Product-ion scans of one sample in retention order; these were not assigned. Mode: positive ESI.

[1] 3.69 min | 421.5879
mz | Height
--- | ---
361.024 | 999
362.088 | 151
301.008 | 112
343.154 | 53
302.071 | 52
362.975 | 46

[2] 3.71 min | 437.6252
mz | Height
--- | ---
298.991 | 999
415.428 | 962
401.866 | 643
421.200 | 622
393.303 | 616
411.403 | 582
404.711 | 526
378.978 | 524
399.134 | 517
419.295 | 510
192.039 | 506
259.022 | 438
417.968 | 378
369.960 | 345

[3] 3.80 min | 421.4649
mz | Height
--- | ---
361.059 | 999
286.052 | 302
301.135 | 209
362.070 | 169
331.024 | 131
284.943 | 116
390.045 | 95
403.034 | 83
363.004 | 82
384.772 | 76
355.899 | 73
402.337 | 68
382.452 | 63
160.991 | 60

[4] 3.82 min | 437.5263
mz | Height
--- | ---
405.986 | 999
421.178 | 543
391.937 | 508
376.174 | 443
379.146 | 438
418.089 | 435
353.022 | 421
393.001 | 420
350.056 | 403
235.056 | 366
406.111 | 357
419.979 | 347
395.084 | 346
337.959 | 334

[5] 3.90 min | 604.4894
mz | Height
--- | ---
489.159 | 999
490.150 | 194
326.126 | 132
461.193 | 131
360.084 | 118
507.142 | 85
227.087 | 62
327.095 | 53
233.144 | 50
441.131 | 48
197.091 | 44

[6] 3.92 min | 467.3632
mz | Height
--- | ---
406.201 | 999
449.083 | 523
402.959 | 485
456.117 | 473
257.959 | 460
205.042 | 410
451.084 | 408
351.093 | 386
423.171 | 374
448.368 | 370
385.397 | 369
373.834 | 361
430.064 | 354
443.462 | 338

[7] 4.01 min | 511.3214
mz | Height
--- | ---
467.230 | 999
493.154 | 610
213.041 | 541
492.167 | 494
468.139 | 444
451.060 | 355
495.219 | 355
474.069 | 327
449.141 | 286
357.147 | 252
312.126 | 244
457.243 | 220
471.553 | 213
475.180 | 209

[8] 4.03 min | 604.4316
mz | Height
--- | ---
489.182 | 999
490.233 | 161
461.229 | 157
569.996 | 124
360.151 | 94
589.866 | 90
588.295 | 84
359.965 | 78
561.206 | 77
553.990 | 75
197.084 | 74
596.741 | 63
586.131 | 60
434.023 | 57

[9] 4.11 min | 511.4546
mz | Height
--- | ---
467.211 | 999
492.217 | 576
405.116 | 367
465.197 | 354
493.098 | 276
313.204 | 273
481.084 | 272
472.210 | 247
393.197 | 233
229.122 | 230
467.928 | 217
485.447 | 215
449.337 | 214
458.116 | 211

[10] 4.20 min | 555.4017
mz | Height
--- | ---
511.208 | 999
539.139 | 341
536.221 | 292
540.959 | 254
537.046 | 210
467.080 | 187
462.053 | 170
262.053 | 154
449.167 | 144
450.233 | 139
491.140 | 134
512.160 | 116
333.084 | 107
374.991 | 96

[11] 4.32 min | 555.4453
mz | Height
--- | ---
511.201 | 999
510.131 | 494
536.140 | 471
491.170 | 446
539.003 | 431
544.522 | 375
518.008 | 369
537.943 | 318
244.058 | 304
493.116 | 300
226.146 | 298
494.214 | 290
487.428 | 268
332.371 | 267

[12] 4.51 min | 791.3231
mz | Height
--- | ---
407.114 | 999
406.115 | 298
405.160 | 266
408.142 | 193
468.065 | 124
745.127 | 62

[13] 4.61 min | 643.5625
mz | Height
--- | ---
447.170 | 999
599.246 | 672
555.217 | 414
606.108 | 383
391.086 | 343
581.079 | 304
420.195 | 296
624.954 | 289
582.128 | 277
451.173 | 273
552.847 | 258
601.138 | 253
627.148 | 231
523.709 | 209

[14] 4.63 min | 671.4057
mz | Height
--- | ---
347.080 | 999
655.255 | 333
442.181 | 119
654.022 | 119
407.198 | 109
638.778 | 85
550.522 | 81
607.010 | 79
535.494 | 76
632.395 | 76
652.616 | 73
347.954 | 71
652.027 | 70
661.701 | 70

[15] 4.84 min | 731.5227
mz | Height
--- | ---
463.090 | 999
464.054 | 174
244.110 | 155
488.249 | 144
291.039 | 103
687.349 | 57
696.067 | 57
226.136 | 56
685.165 | 47
289.095 | 47
711.896 | 46
458.999 | 46
340.069 | 42

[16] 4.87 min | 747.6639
mz | Height
--- | ---
729.292 | 999
683.234 | 991
699.022 | 892
709.986 | 878
745.424 | 839
682.253 | 754
711.826 | 624
728.178 | 575
634.208 | 567
731.159 | 528
466.842 | 502
667.521 | 477
711.184 | 470
689.460 | 456

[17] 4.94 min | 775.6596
mz | Height
--- | ---
738.076 | 999
711.617 | 803
534.118 | 758
710.962 | 628
756.164 | 619
757.347 | 606
732.359 | 581
730.408 | 503
755.732 | 479
713.088 | 476
641.161 | 395
741.019 | 387
716.709 | 352
729.059 | 352

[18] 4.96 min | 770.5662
mz | Height
--- | ---
753.317 | 999
733.986 | 261
750.948 | 248
463.058 | 237
733.138 | 234
751.153 | 184
751.920 | 161
723.122 | 132
654.204 | 129
724.007 | 119
699.148 | 115
754.329 | 98
706.213 | 95
540.164 | 94

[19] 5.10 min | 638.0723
mz | Height
--- | ---
370.021 | 999
373.073 | 797
621.241 | 769
619.044 | 626
601.180 | 440
376.135 | 392
575.142 | 388
620.106 | 380
573.190 | 379
368.074 | 375
287.049 | 299
372.054 | 295
592.957 | 279
374.044 | 261

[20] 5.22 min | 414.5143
mz | Height
--- | ---
398.223 | 999
396.201 | 739
343.242 | 694
353.069 | 595
397.153 | 540
399.313 | 502
395.151 | 472
397.337 | 351
395.945 | 329
396.395 | 327
178.084 | 298
323.179 | 285
213.267 | 257
375.927 | 250

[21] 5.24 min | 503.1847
mz | Height
--- | ---
303.083 | 999
321.125 | 489
285.115 | 268
304.100 | 190
485.096 | 131
286.143 | 115
267.032 | 88
322.095 | 69
486.083 | 46
233.022 | 45
259.116 | 40

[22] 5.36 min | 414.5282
mz | Height
--- | ---
397.110 | 999
395.187 | 986
398.208 | 788
316.142 | 513
341.241 | 500
379.201 | 434
321.138 | 430
311.076 | 409
349.273 | 401
279.159 | 394
291.071 | 382
346.116 | 376
265.095 | 364
289.028 | 346

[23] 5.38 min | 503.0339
mz | Height
--- | ---
303.066 | 999
483.087 | 747
467.138 | 704
485.136 | 681
484.055 | 559
370.023 | 550
381.118 | 531
220.969 | 485
321.104 | 423
439.096 | 408
457.194 | 369
465.219 | 351
486.096 | 336
440.206 | 323

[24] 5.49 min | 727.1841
mz | Height
--- | ---
391.041 | 999
708.101 | 817
390.051 | 784
690.099 | 552
391.997 | 423
373.027 | 394
683.163 | 366
609.037 | 365
682.110 | 330
374.044 | 311
691.120 | 282
291.961 | 272
709.047 | 267
672.064 | 249

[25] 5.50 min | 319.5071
mz | Height
--- | ---
301.074 | 999
283.092 | 829
231.068 | 239
302.115 | 221
284.117 | 153
257.088 | 117
217.078 | 111
265.079 | 81
267.039 | 66
249.028 | 64
215.043 | 56
245.019 | 51
255.184 | 51
231.995 | 49

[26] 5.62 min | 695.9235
mz | Height
--- | ---
677.187 | 999
359.058 | 690
679.192 | 506
678.127 | 469
633.207 | 265
659.175 | 198
651.236 | 195
567.000 | 188
625.041 | 187
660.115 | 154
360.107 | 147
676.139 | 129
635.227 | 123
661.182 | 115

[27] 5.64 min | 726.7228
mz | Height
--- | ---
708.092 | 999
707.170 | 875
709.240 | 763
655.156 | 687
597.120 | 532
681.130 | 530
694.086 | 525
689.995 | 380
656.088 | 359
691.049 | 346
664.027 | 274
641.141 | 216
692.180 | 209
710.244 | 203

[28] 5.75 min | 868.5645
mz | Height
--- | ---
850.450 | 999
851.422 | 426
706.422 | 209
866.415 | 95
722.410 | 71
852.456 | 69
707.338 | 52
704.395 | 44
560.344 | 44

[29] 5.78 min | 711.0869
mz | Height
--- | ---
693.145 | 999
667.140 | 599
692.139 | 553
649.190 | 459
623.123 | 407
691.195 | 376
647.203 | 285
375.045 | 255
694.094 | 243
668.186 | 237
432.737 | 193
433.174 | 161
646.076 | 151
606.182 | 149

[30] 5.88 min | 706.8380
mz | Height
--- | ---
560.336 | 999
561.344 | 390
398.323 | 359
399.340 | 83
380.297 | 57
562.265 | 54

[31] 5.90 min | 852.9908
mz | Height
--- | ---
706.407 | 999
707.386 | 452
398.341 | 248
708.427 | 147
560.325 | 54
399.306 | 48

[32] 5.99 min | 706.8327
mz | Height
--- | ---
560.350 | 999
398.329 | 357
561.326 | 357
399.317 | 117
562.390 | 60
380.268 | 45

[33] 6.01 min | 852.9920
mz | Height
--- | ---
706.415 | 999
707.388 | 456
398.356 | 239
708.409 | 133
399.295 | 41

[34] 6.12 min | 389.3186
mz | Height
--- | ---
269.085 | 999
251.085 | 632
225.116 | 397
245.116 | 310
286.960 | 229
300.990 | 170
336.334 | 170
354.249 | 144
344.114 | 99
372.020 | 84
330.020 | 82
370.990 | 62
193.992 | 59

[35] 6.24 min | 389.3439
mz | Height
--- | ---
329.051 | 999
346.951 | 835
312.232 | 591
372.173 | 582
370.211 | 582
375.999 | 561
370.982 | 523
369.913 | 461
311.127 | 456
377.211 | 438
201.061 | 427
343.901 | 409
186.178 | 380
289.147 | 379

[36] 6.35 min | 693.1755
mz | Height
--- | ---
621.149 | 999
357.113 | 985
623.108 | 637
622.128 | 607
624.149 | 169
358.079 | 152
579.108 | 102
675.159 | 95
359.124 | 93
577.190 | 57
649.122 | 56
647.253 | 55
676.148 | 45
648.211 | 44

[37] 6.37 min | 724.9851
mz | Height
--- | ---
705.117 | 999
655.044 | 671
653.058 | 563
635.043 | 539
389.066 | 450
391.059 | 431
706.114 | 393
679.114 | 312
390.039 | 311
707.107 | 262
654.100 | 240
372.068 | 190
637.048 | 188
636.071 | 184

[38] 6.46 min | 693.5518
mz | Height
--- | ---
649.210 | 999
524.068 | 710
675.177 | 691
651.174 | 500
357.111 | 462
356.092 | 423
650.212 | 410
524.593 | 333
359.084 | 321
631.228 | 278
676.130 | 225
523.675 | 215
523.074 | 167
632.213 | 165

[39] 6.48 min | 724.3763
mz | Height
--- | ---
706.123 | 999
707.118 | 445
389.992 | 315
688.129 | 306
389.086 | 293
704.058 | 270
662.114 | 256
391.020 | 243
619.202 | 234
663.171 | 211
372.076 | 157
680.045 | 150
388.014 | 141
291.942 | 141

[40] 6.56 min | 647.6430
mz | Height
--- | ---
603.267 | 999
629.281 | 929
604.268 | 369
557.301 | 333
630.239 | 243
585.272 | 219
601.277 | 153
619.328 | 113
611.259 | 107
605.273 | 105
631.272 | 92
500.335 | 83
575.361 | 71
472.260 | 70

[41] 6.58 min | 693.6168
mz | Height
--- | ---
359.110 | 999
676.172 | 996
675.180 | 942
674.194 | 567
649.184 | 439
657.148 | 412
651.273 | 410
677.228 | 380
519.101 | 368
563.052 | 362
623.089 | 340
544.146 | 255
356.954 | 241
622.006 | 241

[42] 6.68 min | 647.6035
mz | Height
--- | ---
603.292 | 999
629.285 | 861
604.278 | 277
630.270 | 253
557.297 | 217
619.331 | 182
585.302 | 180
601.340 | 159
575.303 | 103
558.263 | 86
611.284 | 86
500.274 | 66
612.229 | 62
605.300 | 61

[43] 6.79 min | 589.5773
mz | Height
--- | ---
322.141 | 999
393.170 | 654
381.184 | 185
209.077 | 174
323.127 | 165
268.117 | 147
181.177 | 101
394.155 | 91
294.111 | 85
476.181 | 68
543.208 | 61
571.279 | 46
322.784 | 42

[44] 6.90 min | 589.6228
mz | Height
--- | ---
322.132 | 999
393.143 | 665
209.117 | 203
323.148 | 188
268.098 | 153
381.167 | 143
394.177 | 127
181.135 | 110
476.150 | 46
293.902 | 41

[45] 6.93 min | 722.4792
mz | Height
--- | ---
678.080 | 999
389.023 | 977
704.087 | 847
388.028 | 563
372.040 | 499
705.106 | 419
529.068 | 408
373.126 | 377
390.035 | 339
686.083 | 329
371.038 | 242
679.057 | 230
660.092 | 216
578.058 | 202

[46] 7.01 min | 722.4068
mz | Height
--- | ---
704.126 | 999
389.004 | 735
641.228 | 567
678.079 | 516
372.025 | 504
388.035 | 494
390.015 | 403
705.067 | 363
686.106 | 266
387.050 | 235
634.040 | 231
370.008 | 218
660.077 | 217
386.150 | 215

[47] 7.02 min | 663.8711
mz | Height
--- | ---
619.258 | 999
647.265 | 484
645.234 | 439
620.250 | 336
601.240 | 272
646.257 | 169
617.315 | 160
627.243 | 143
573.230 | 129
602.297 | 125
635.283 | 93
621.245 | 78
603.313 | 69
574.308 | 59

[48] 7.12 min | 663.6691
mz | Height
--- | ---
619.186 | 999
645.154 | 672
620.187 | 436
647.191 | 409
646.120 | 317
621.164 | 280
549.137 | 273
617.351 | 227
601.221 | 223
648.017 | 103
643.334 | 92
550.166 | 92
329.099 | 84
618.244 | 82

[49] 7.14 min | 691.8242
mz | Height
--- | ---
387.138 | 999
647.267 | 614
621.109 | 517
673.115 | 321
648.139 | 241
622.138 | 203
674.020 | 199
675.186 | 197
357.120 | 128
603.162 | 111
672.184 | 109
655.203 | 104
657.177 | 99
386.136 | 80

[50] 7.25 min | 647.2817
mz | Height
--- | ---
603.259 | 999
629.259 | 819
585.294 | 603
420.259 | 360
604.273 | 276
480.277 | 267
630.247 | 251
631.285 | 250
557.312 | 238
586.251 | 227
419.240 | 182
601.274 | 135
497.243 | 134
605.250 | 123

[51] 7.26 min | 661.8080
mz | Height
--- | ---
617.299 | 999
618.270 | 340
601.297 | 204
643.274 | 125
557.304 | 107
585.278 | 98
619.247 | 85
602.247 | 76
629.273 | 76
644.315 | 53
611.281 | 52
620.299 | 47
500.270 | 43

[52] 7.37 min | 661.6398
mz | Height
--- | ---
617.305 | 999
629.283 | 484
618.251 | 388
585.280 | 227
643.334 | 224
630.259 | 140
557.303 | 115
633.330 | 103
601.328 | 96
611.300 | 91
586.274 | 89
644.303 | 67
619.264 | 64
602.306 | 58

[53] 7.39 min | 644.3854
mz | Height
--- | ---
477.243 | 999
478.250 | 619
617.293 | 585
608.294 | 550
627.296 | 507
583.265 | 443
417.274 | 430
504.252 | 343
582.250 | 322
599.297 | 321
479.291 | 287
418.167 | 281
625.227 | 239
419.262 | 229

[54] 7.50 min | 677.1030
mz | Height
--- | ---
631.283 | 999
657.297 | 911
658.291 | 322
632.280 | 288
633.247 | 210
585.340 | 204
629.342 | 204
613.303 | 150
639.319 | 140
647.368 | 99
659.287 | 85
614.338 | 83
586.266 | 78
528.327 | 70

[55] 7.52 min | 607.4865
mz | Height
--- | ---
589.277 | 999
590.262 | 261
393.217 | 103
579.293 | 72
494.272 | 57
322.182 | 53
591.245 | 44

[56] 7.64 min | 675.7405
mz | Height
--- | ---
631.319 | 999
657.345 | 546
632.304 | 360
585.334 | 192
658.319 | 172
613.323 | 160
629.441 | 135
647.362 | 109
528.307 | 75
603.333 | 71
586.336 | 64
633.336 | 58
614.340 | 54
648.387 | 54

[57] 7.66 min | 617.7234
mz | Height
--- | ---
421.241 | 999
322.150 | 922
393.225 | 380
209.115 | 189
323.143 | 171
422.217 | 161
409.211 | 131
296.153 | 96
294.131 | 88
181.097 | 84
394.278 | 51
504.254 | 48

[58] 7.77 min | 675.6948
mz | Height
--- | ---
631.292 | 999
657.309 | 707
632.287 | 420
658.269 | 250
629.402 | 222
585.384 | 180
647.339 | 151
613.258 | 146
586.343 | 97
639.295 | 94
659.255 | 65
528.413 | 63
633.297 | 63
603.308 | 63

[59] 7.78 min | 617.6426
mz | Height
--- | ---
421.205 | 999
322.131 | 832
393.220 | 261
422.175 | 143
323.131 | 121
209.028 | 112
409.199 | 108
394.247 | 83
181.090 | 80
322.783 | 58
598.083 | 57
504.207 | 50
210.128 | 48
296.163 | 44

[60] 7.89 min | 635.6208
mz | Height
--- | ---
617.287 | 999
618.222 | 282
421.284 | 116

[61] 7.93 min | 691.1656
mz | Height
--- | ---
645.347 | 999
672.140 | 891
674.108 | 475
646.328 | 372
673.113 | 328
373.072 | 243
654.117 | 238
629.364 | 160
372.065 | 110
655.126 | 92
647.337 | 92
648.246 | 89
585.362 | 83
650.151 | 82

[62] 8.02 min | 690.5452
mz | Height
--- | ---
672.110 | 999
673.092 | 327
654.091 | 265
373.018 | 230
655.089 | 166
372.039 | 94
674.068 | 90
602.095 | 87
374.038 | 59
354.021 | 43

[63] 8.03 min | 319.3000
mz | Height
--- | ---
301.114 | 999
283.094 | 927
231.043 | 388
267.029 | 212
284.091 | 209
302.089 | 146
249.062 | 115
265.094 | 108
257.099 | 107
217.043 | 77
255.117 | 60
232.058 | 52

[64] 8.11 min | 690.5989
mz | Height
--- | ---
672.142 | 999
673.088 | 417
654.131 | 299
373.014 | 226
655.087 | 95
674.091 | 92
372.048 | 83
374.084 | 76
602.093 | 75
671.211 | 45
354.054 | 41
644.279 | 41

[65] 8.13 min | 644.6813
mz | Height
--- | ---
479.265 | 999
419.250 | 649
584.273 | 217
480.266 | 209
420.269 | 163
437.234 | 105
319.172 | 101
626.250 | 91
497.211 | 65
564.295 | 63
484.121 | 61
608.270 | 60
548.302 | 57
566.225 | 57

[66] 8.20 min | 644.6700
mz | Height
--- | ---
479.252 | 999
419.248 | 692
584.327 | 295
480.239 | 240
420.268 | 150
497.275 | 117
437.297 | 115
319.167 | 108
484.157 | 93
626.281 | 90
608.182 | 78
585.256 | 72
566.307 | 62
627.343 | 57

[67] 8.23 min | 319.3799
mz | Height
--- | ---
301.093 | 999
283.109 | 864
231.056 | 338
284.102 | 201
267.028 | 173
302.078 | 156
265.092 | 110
217.055 | 105
249.036 | 93
257.123 | 81
205.106 | 69
232.017 | 69
187.086 | 69
255.144 | 61

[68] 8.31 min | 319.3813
mz | Height
--- | ---
301.095 | 999
283.113 | 834
231.035 | 401
302.111 | 195
267.065 | 183
284.102 | 180
265.097 | 137
249.078 | 113
257.109 | 100
217.078 | 98
232.044 | 59
187.055 | 49
255.130 | 46
205.042 | 42

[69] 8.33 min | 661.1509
mz | Height
--- | ---
619.222 | 999
617.198 | 644
601.239 | 578
643.187 | 323
361.094 | 230
618.253 | 215
625.122 | 148
599.206 | 135
600.191 | 131
645.263 | 125
644.159 | 110
613.386 | 103
616.203 | 93
343.082 | 89

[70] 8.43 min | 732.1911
mz | Height
--- | ---
412.164 | 999
343.116 | 674
700.244 | 161
413.156 | 142
702.334 | 142
713.253 | 124
325.097 | 116
712.062 | 113
341.085 | 107
344.153 | 107
715.267 | 106
688.154 | 70
695.219 | 68
411.081 | 67

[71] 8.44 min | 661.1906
mz | Height
--- | ---
341.115 | 999
615.200 | 254
643.154 | 233
342.136 | 212
617.185 | 150
343.170 | 98
616.204 | 98
644.198 | 97
625.139 | 79
618.257 | 65
599.229 | 51
359.112 | 49
597.203 | 44

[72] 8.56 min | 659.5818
mz | Height
--- | ---
493.279 | 999
615.234 | 502
643.172 | 499
419.301 | 462
341.125 | 445
494.239 | 262
616.161 | 248
625.116 | 210
584.332 | 195
597.206 | 187
617.210 | 147
420.334 | 138
640.309 | 138
641.221 | 112

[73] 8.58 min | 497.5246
mz | Height
--- | ---
338.061 | 999
339.099 | 176
480.150 | 152
461.382 | 95
340.083 | 83
415.162 | 77
479.347 | 70
355.074 | 60
319.115 | 60
478.220 | 52
329.120 | 49
463.062 | 48
333.210 | 47
481.148 | 47

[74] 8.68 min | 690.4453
mz | Height
--- | ---
672.140 | 999
673.090 | 326
373.042 | 249
654.113 | 244
674.146 | 125
655.065 | 119
372.036 | 116
602.103 | 76
670.146 | 64
671.161 | 55
374.029 | 55
354.019 | 51
648.131 | 45
630.091 | 45

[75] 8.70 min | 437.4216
mz | Height
--- | ---
303.095 | 999
417.991 | 384
371.979 | 206
419.017 | 132
365.098 | 121
304.116 | 101
390.241 | 100
374.128 | 83
377.119 | 79
379.431 | 67
151.080 | 61
395.241 | 60
161.128 | 59
351.108 | 59

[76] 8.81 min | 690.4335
mz | Height
--- | ---
672.107 | 999
673.098 | 443
654.099 | 301
373.055 | 229
670.184 | 148
655.094 | 113
674.131 | 105
374.049 | 79
671.252 | 77
372.000 | 71
602.042 | 70
688.337 | 68
628.159 | 47
656.109 | 42

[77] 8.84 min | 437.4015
mz | Height
--- | ---
173.122 | 999
341.202 | 923
198.078 | 462
417.987 | 319
211.129 | 305
213.134 | 294
212.059 | 167
303.118 | 155
377.186 | 135
311.216 | 121
161.100 | 118
371.994 | 107
304.070 | 103
420.166 | 101

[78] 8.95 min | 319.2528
mz | Height
--- | ---
301.086 | 999
283.096 | 928
231.021 | 364
284.119 | 156
257.171 | 130
266.988 | 117
302.114 | 117
255.072 | 97
249.012 | 88
265.143 | 81
300.242 | 68
233.066 | 61
217.029 | 61
205.017 | 59

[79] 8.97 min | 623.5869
mz | Height
--- | ---
289.097 | 999
605.187 | 816
299.054 | 322
587.132 | 272
606.222 | 253
271.063 | 230
419.140 | 219
272.150 | 177
273.053 | 114
607.204 | 112
604.221 | 110
253.063 | 97
231.052 | 91
317.093 | 89

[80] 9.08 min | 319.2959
mz | Height
--- | ---
301.113 | 999
283.073 | 959
231.022 | 230
284.152 | 183
267.088 | 156
248.993 | 136
257.063 | 125
302.078 | 107
232.122 | 68
233.000 | 68
216.912 | 66
187.007 | 59
255.235 | 51
256.114 | 49

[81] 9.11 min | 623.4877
mz | Height
--- | ---
460.160 | 999
461.136 | 538
605.150 | 418
606.225 | 310
289.073 | 295
520.145 | 238
521.185 | 166
604.261 | 134
533.104 | 130
588.082 | 116
587.259 | 114
532.130 | 113
462.171 | 111
579.234 | 106

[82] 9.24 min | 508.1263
mz | Height
--- | ---
331.106 | 999
490.174 | 359
462.098 | 347
332.108 | 295
489.184 | 216
491.106 | 162
313.108 | 134
295.052 | 128
472.080 | 121
488.215 | 120
473.258 | 80
463.071 | 80
484.345 | 76
177.018 | 61

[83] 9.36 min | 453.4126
mz | Height
--- | ---
175.096 | 999
435.219 | 373
385.075 | 289
176.191 | 235
354.143 | 215
416.305 | 152
355.321 | 148
320.053 | 145
436.368 | 145
417.255 | 134
338.148 | 129
394.182 | 127
322.335 | 120
419.209 | 116

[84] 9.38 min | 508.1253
mz | Height
--- | ---
490.197 | 999
462.076 | 992
489.242 | 987
331.126 | 892
491.235 | 763
419.729 | 479
408.011 | 453
465.365 | 418
477.141 | 402
443.070 | 391
354.093 | 380
381.186 | 376
332.089 | 376
409.060 | 371

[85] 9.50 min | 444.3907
mz | Height
--- | ---
426.251 | 999
425.155 | 684
311.081 | 652
413.204 | 513
404.084 | 469
427.164 | 458
307.085 | 438
402.147 | 400
421.003 | 386
411.965 | 351
442.867 | 338
372.959 | 334
403.439 | 331
408.350 | 324

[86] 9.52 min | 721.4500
mz | Height
--- | ---
702.214 | 999
703.164 | 697
704.320 | 591
623.076 | 498
454.070 | 453
621.385 | 451
705.363 | 384
672.559 | 370
701.629 | 363
687.086 | 349
676.135 | 338
679.191 | 332
663.229 | 326
662.143 | 310

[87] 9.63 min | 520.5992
mz | Height
--- | ---
184.065 | 999
502.275 | 688
503.258 | 171
504.199 | 54
185.015 | 50

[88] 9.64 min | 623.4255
mz | Height
--- | ---
423.144 | 999
551.163 | 983
569.149 | 593
477.229 | 466
495.211 | 446
369.120 | 295
424.260 | 217
441.110 | 156
570.130 | 156
437.084 | 135
552.268 | 129
605.154 | 123
571.270 | 115
607.193 | 111

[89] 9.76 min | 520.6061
mz | Height
--- | ---
502.296 | 999
184.055 | 322
503.291 | 302

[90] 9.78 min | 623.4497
mz | Height
--- | ---
605.244 | 999
349.068 | 686
532.222 | 604
603.940 | 572
469.195 | 507
604.237 | 473
592.051 | 441
589.224 | 441
607.201 | 436
569.156 | 378
610.155 | 376
606.159 | 340
495.209 | 334
299.087 | 303

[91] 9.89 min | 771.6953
mz | Height
--- | ---
741.367 | 999
742.357 | 509
753.351 | 210
711.356 | 209
567.208 | 156
743.344 | 152
754.388 | 103
597.170 | 101
712.377 | 92
598.252 | 46
579.236 | 42

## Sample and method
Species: Fungi
MS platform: amaZon X
Study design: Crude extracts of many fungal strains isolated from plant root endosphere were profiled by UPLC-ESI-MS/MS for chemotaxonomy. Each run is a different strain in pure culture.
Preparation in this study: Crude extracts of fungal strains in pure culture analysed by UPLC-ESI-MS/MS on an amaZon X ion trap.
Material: crude extract of pure fungal culture
Setting: root endosphere isolate
Method: UPLC-ESI-MS/MS, amaZon X
Study: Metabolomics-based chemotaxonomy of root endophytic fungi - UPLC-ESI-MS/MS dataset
